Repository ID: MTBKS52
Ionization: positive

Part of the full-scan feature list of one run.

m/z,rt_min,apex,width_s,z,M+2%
524.266,13.17,2.2e1,6,-,-
243.881,13.17,2.2e1,9,-,-
184.984,13.18,4.7e1,19,-,-
839.424,13.18,1.4e1,7,-,-
491.139,13.20,6.9e1,10,-,-
112.520,13.20,2.6e1,23,-,-
113.970,13.20,2.2e1,5,-,-
457.209,13.21,7.0e1,6,-,-
139.990,13.21,5.8e1,7,-,-
457.201,13.22,6.8e1,6,-,-
493.131,13.22,2.7e1,4,-,-
435.225,13.23,6.9e1,11,-,-
113.019,13.23,2.8e1,35,-,-
100.515,13.24,5.0e1,4,-,-
263.229,13.25,4.3e1,5,-,-
515.286,13.25,2.6e1,7,-,-
489.135,13.25,2.2e1,4,-,-
313.259,13.26,2.0e1,6,-,-
100.013,13.26,1.4e1,6,-,-
143.963,13.27,4.5e1,16,-,-
112.521,13.27,2.5e1,8,-,-
141.961,13.29,2.6e1,4,-,-
113.966,13.29,2.2e1,9,-,-
145.959,13.30,2.3e1,3,-,-
115.969,13.31,3.1e1,13,-,-
182.963,13.34,3.5e1,19,-,-
139.992,13.35,6.8e1,10,-,-
261.215,13.35,6.1e1,3,-,-
409.170,13.35,1.6e1,4,-,-
263.229,13.37,2.4e1,3,-,-
493.162,13.37,1.9e1,4,-,-
186.979,13.38,2.9e1,4,-,-
113.970,13.38,2.6e1,3,-,-
141.978,13.39,4.3e1,4,-,-
925.411,13.39,1.6e1,7,-,-
261.211,13.39,3.7e1,4,-,-
158.965,13.40,2.1e1,8,-,-
223.984,13.41,2.7e1,10,-,-
506.226,13.41,2.1e1,3,-,-
531.230,13.44,5.4e1,4,-,-
112.522,13.44,2.7e1,6,-,-
140.998,13.45,3.6e1,8,-,-
291.599,13.45,1.5e1,4,-,-
117.963,13.45,1.5e1,4,-,-
142.992,13.45,2.0e1,6,-,-
145.955,13.45,1.9e1,11,-,-
474.240,13.46,3.9e1,5,-,-
565.181,13.46,2.5e1,5,-,-
300.968,13.47,2.1e1,5,-,-
263.228,13.48,2.1e1,4,-,-
467.240,13.48,1.8e1,4,-,-
449.226,13.48,1.5e1,5,-,-
524.328,13.50,2.6e1,3,-,-
1047.349,13.50,1.6e1,5,-,-
112.518,13.50,2.4e1,2,-,-
991.469,13.51,5.2e1,9,1,-
290.602,13.51,5.1e1,10,-,-
510.260,13.51,4.7e1,13,-,-
338.266,13.51,4.1e1,6,-,-
512.193,13.51,1.6e1,3,-,-
579.156,13.51,1.5e1,6,-,-
270.087,13.52,6.7e1,3,2,-
511.197,13.52,3.9e1,6,-,-
565.165,13.52,3.3e1,7,-,-
711.139,13.52,2.9e1,4,-,-
538.168,13.52,2.4e1,3,-,-
893.409,13.53,5.6e1,9,-,-
537.151,13.54,4.3e1,6,-,-
271.092,13.54,3.5e1,7,-,-
599.361,13.54,3.4e1,4,-,-
987.418,13.54,3.3e1,7,-,-
542.155,13.54,2.6e1,5,-,-
467.248,13.54,2.1e1,6,-,-
580.174,13.54,2.0e1,9,-,-
1023.388,13.54,2.0e1,4,-,-
448.236,13.55,7.2e1,5,-,-
987.435,13.55,3.9e1,3,-,-
536.158,13.55,3.2e1,7,-,-
615.366,13.55,2.8e1,5,-,-
113.972,13.55,2.1e1,6,-,-
540.162,13.56,5.1e1,5,-,-
529.355,13.56,4.5e1,7,-,-
336.317,13.56,3.5e1,3,-,-
617.374,13.56,3.5e1,6,1,-
110.023,13.56,2.2e1,19,-,-
672.380,13.56,1.5e1,5,-,-
484.246,13.56,3.6e1,9,-,-
917.434,13.56,3.5e1,11,-,-
464.180,13.56,2.2e1,5,-,-
158.965,13.56,2.0e1,5,-,-
682.083,13.56,1.5e1,4,-,-
917.457,13.57,3.4e1,7,-,-
538.146,13.57,2.1e1,4,-,-
141.961,13.58,2.6e1,5,-,-
313.245,13.58,2.5e1,3,-,-
113.966,13.58,1.7e1,5,-,-
529.350,13.59,3.3e1,3,-,-
101.513,13.59,1.6e1,4,-,-
223.986,13.60,2.0e1,9,-,-
304.963,13.61,2.6e1,2,-,-
291.601,13.61,2.1e1,3,-,-
458.210,13.65,1.7e1,5,-,-
186.979,13.66,3.4e1,6,-,-
839.439,13.66,1.4e1,5,-,-
617.377,13.67,2.3e1,6,1,-
493.133,13.67,1.9e1,6,-,-
302.969,13.67,1.8e1,2,-,-
534.248,13.67,1.8e1,6,-,-
115.970,13.67,2.9e1,10,-,-
600.386,13.68,3.2e1,4,-,-
616.375,13.68,2.1e1,7,-,-
245.214,13.68,1.7e1,5,-,-
277.206,13.70,7.5e1,6,-,-
243.875,13.70,2.9e1,4,-,-
457.211,13.71,6.2e1,12,-,-
418.232,13.71,5.8e1,6,-,-
608.214,13.71,1.4e1,5,-,-
457.203,13.72,5.2e1,4,-,-
263.230,13.72,6.9e1,12,-,-
333.125,13.72,4.2e1,3,-,-
223.984,13.72,2.5e1,6,-,-
100.015,13.72,2.0e1,8,-,-
489.137,13.72,1.6e1,6,-,-
376.297,13.74,2.2e1,6,-,-
493.140,13.74,2.0e1,6,-,-
269.964,13.74,1.9e1,2,-,-
482.298,13.75,4.3e1,4,-,-
615.365,13.75,1.7e1,4,-,-
747.366,13.76,2.7e1,4,-,-
241.879,13.76,1.7e1,5,-,-
142.991,13.76,1.7e1,4,-,-
117.966,13.76,1.4e1,5,-,-
545.352,13.77,4.7e1,5,-,-
112.522,13.77,4.3e1,17,-,-
186.977,13.77,3.4e1,3,-,-
141.962,13.77,2.2e1,4,-,-
633.353,13.77,1.9e1,4,-,-
155.009,13.77,1.7e1,11,-,-
634.382,13.78,1.5e1,7,-,-
145.956,13.78,2.3e1,6,-,-
100.019,13.78,1.6e1,5,-,-
691.361,13.78,1.5e1,4,-,-
264.231,13.79,1.8e1,4,-,-
491.147,13.80,3.8e1,6,-,-
747.380,13.80,2.5e1,3,-,-
140.997,13.81,3.6e1,14,-,-
101.076,13.82,2.1e1,24,-,-
517.359,13.82,2.1e1,7,-,-
143.965,13.83,5.0e1,10,-,-
243.879,13.84,3.5e1,9,-,-
115.971,13.84,2.6e1,9,-,-
142.992,13.84,1.7e1,3,-,-
418.221,13.86,2.6e1,7,-,-
617.364,13.86,1.6e1,5,-,-
143.961,13.87,4.7e1,3,-,-
186.977,13.87,3.7e1,7,-,-
110.020,13.87,2.0e1,6,-,-
145.961,13.89,2.7e1,5,-,-
491.142,13.89,2.6e1,3,-,-
245.880,13.89,2.2e1,4,-,-
158.966,13.89,2.1e1,8,-,-
143.965,13.90,5.7e1,3,-,-
263.229,13.90,3.5e1,6,-,-
110.023,13.92,2.4e1,21,-,-
165.989,13.92,1.9e1,5,-,-
457.205,13.94,3.4e1,11,-,-
223.987,13.94,2.7e1,4,-,-
184.985,13.96,6.9e1,51,-,-
508.313,13.96,3.4e1,5,-,-
897.446,13.96,1.4e1,6,-,-
435.238,13.97,2.4e1,9,-,-
139.990,13.99,8.2e1,55,-,-
115.968,13.99,2.9e1,4,-,-
142.997,13.99,2.0e1,5,-,-
672.371,13.99,1.6e1,6,-,-
284.897,13.99,1.6e1,4,-,-
617.381,14.00,8.6e1,5,1,-
633.374,14.00,7.6e1,3,1,-
616.368,14.00,6.0e1,5,-,-
649.373,14.00,2.7e1,5,-,-
551.372,14.00,2.6e1,5,-,-
381.234,14.00,1.5e1,4,-,-
143.962,14.00,5.4e1,7,-,-
615.356,14.00,5.2e1,7,-,-
600.373,14.01,8.9e1,6,1,13
223.983,14.05,2.8e1,6,-,-
355.266,14.05,4.5e1,3,1,-
145.959,14.05,2.6e1,12,-,-
338.266,14.05,2.1e1,7,-,-
485.083,14.06,4.1e1,4,1,-
113.019,14.06,3.5e1,33,-,-
115.971,14.06,2.5e1,10,-,-
494.136,14.06,2.2e1,5,-,-
485.092,14.07,4.4e1,6,-,-
284.904,14.07,1.8e1,5,-,-
165.989,14.07,1.4e1,3,-,-
142.994,14.08,2.1e1,7,-,-
245.873,14.09,1.5e1,6,-,-
141.977,14.10,4.4e1,9,-,-
113.966,14.10,2.0e1,6,-,-
